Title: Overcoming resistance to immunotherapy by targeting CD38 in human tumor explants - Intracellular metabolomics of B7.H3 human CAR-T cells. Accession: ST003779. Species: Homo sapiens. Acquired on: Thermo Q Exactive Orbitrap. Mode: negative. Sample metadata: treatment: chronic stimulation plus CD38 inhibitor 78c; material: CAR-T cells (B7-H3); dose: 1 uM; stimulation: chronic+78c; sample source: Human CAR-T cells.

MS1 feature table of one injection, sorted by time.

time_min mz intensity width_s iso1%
1.58 164.046 1.0e6 7 -
1.58 137.035 1.0e6 8 -
1.58 186.078 9.2e5 8 -
1.58 91.030 9.1e5 5 -
1.58 95.025 9.0e5 5 -
1.58 123.056 8.9e5 8 -
1.58 198.078 8.8e5 8 -
1.58 172.063 8.7e5 8 -
1.58 160.051 8.7e5 9 -
1.58 111.020 8.5e5 8 -
1.58 214.073 8.1e5 10 -
1.58 105.046 7.8e5 13 -
1.58 190.073 7.7e5 10 -
1.58 200.094 7.4e5 8 -
1.58 123.020 7.4e5 10 -
1.58 140.046 7.3e5 8 -
1.58 97.041 7.1e5 5 -
1.58 113.035 6.9e5 5 -
1.58 201.078 6.9e5 9 -
1.58 146.036 6.8e5 8 -
1.58 110.036 6.7e5 8 -
1.58 92.025 6.5e5 10 -
1.58 154.062 6.5e5 8 -
1.58 120.020 6.5e5 8 -
1.58 225.089 6.4e5 10 -
1.58 162.031 6.0e5 8 -
1.58 184.062 5.7e5 10 -
1.58 139.051 5.7e5 7 -
1.58 159.031 5.5e5 8 -
1.58 158.047 5.5e5 9 -
1.58 127.051 5.4e5 12 -
1.58 146.072 5.2e5 10 -
1.58 230.104 5.1e5 10 -
1.58 210.078 5.0e5 10 -
1.58 137.047 5.0e5 8 -
1.58 135.020 4.8e5 8 -
1.58 180.078 4.4e5 12 -
1.58 209.068 4.4e5 9 -
1.58 93.009 4.2e5 8 -
1.58 111.056 4.2e5 8 -
